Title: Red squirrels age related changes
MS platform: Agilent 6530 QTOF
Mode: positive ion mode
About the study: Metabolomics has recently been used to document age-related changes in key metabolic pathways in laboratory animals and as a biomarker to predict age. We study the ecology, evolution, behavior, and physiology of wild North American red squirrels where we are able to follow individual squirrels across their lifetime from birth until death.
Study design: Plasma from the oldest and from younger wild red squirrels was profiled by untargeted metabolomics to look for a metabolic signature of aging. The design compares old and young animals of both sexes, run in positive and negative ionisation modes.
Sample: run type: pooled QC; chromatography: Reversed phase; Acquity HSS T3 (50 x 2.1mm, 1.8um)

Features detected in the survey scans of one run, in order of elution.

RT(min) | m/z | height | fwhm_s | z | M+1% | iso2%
0.16 | 158.962 | 3.5e3 | 3 | - | - | -
0.29 | 158.964 | 3.1e3 | 5 | - | - | -
0.50 | 128.019 | 7.9e3 | 3 | - | - | -
0.50 | 141.004 | 6.4e3 | 4 | - | - | -
0.50 | 68.983 | 6.1e3 | 3 | - | - | -
0.50 | 142.033 | 5.8e3 | 3 | - | - | -
0.50 | 143.959 | 5.2e3 | 4 | - | - | -
0.50 | 184.986 | 4.5e3 | 3 | - | - | -
0.50 | 99.977 | 3.5e3 | 4 | - | - | -
0.50 | 156.015 | 2.5e3 | 3 | - | - | -
0.51 | 167.013 | 8.1e3 | 3 | - | - | -
0.51 | 114.988 | 7.6e3 | 3 | - | - | -
0.51 | 225.988 | 7.5e3 | 3 | - | - | -
0.51 | 224.990 | 7.3e3 | 3 | - | - | -
0.51 | 66.019 | 5.5e3 | 3 | - | - | -
0.51 | 265.015 | 3.7e3 | 3 | - | - | -
0.51 | 129.978 | 2.7e3 | 4 | - | - | -
0.51 | 160.994 | 2.5e3 | 3 | - | - | -
0.51 | 213.962 | 2.3e3 | 3 | - | - | -
0.52 | 130.086 | 9.5e3 | 3 | - | - | -
0.52 | 116.071 | 9.4e3 | 3 | - | - | -
0.52 | 239.967 | 7.5e3 | 3 | - | - | -
0.52 | 198.941 | 6.8e3 | 2 | - | - | -
0.52 | 203.223 | 3.3e3 | 4 | - | - | -
0.52 | 214.917 | 2.8e3 | 3 | - | - | -
0.53 | 64.016 | 8.3e3 | 3 | - | - | -
0.53 | 115.086 | 5.2e3 | 2 | - | - | -
0.54 | 204.958 | 1.1e4 | 2 | - | - | -
0.54 | 288.922 | 1.0e4 | 3 | - | - | -
0.54 | 340.932 | 9.0e3 | 2 | - | - | -
0.54 | 169.094 | 5.3e3 | 3 | - | - | -
0.54 | 152.948 | 4.8e3 | 3 | - | - | -
0.54 | 220.934 | 4.5e3 | 3 | - | - | -
0.54 | 409.923 | 3.4e3 | 2 | - | - | -
0.54 | 156.077 | 2.7e3 | 3 | - | - | -
0.55 | 680.870 | 8.4e3 | 2 | - | - | -
0.55 | 544.896 | 8.2e3 | 2 | 1 | 20 | -
0.55 | 816.845 | 7.5e3 | 2 | 1 | 28 | -
0.55 | 476.907 | 7.4e3 | 3 | - | - | -
0.55 | 612.883 | 6.9e3 | 3 | - | - | -
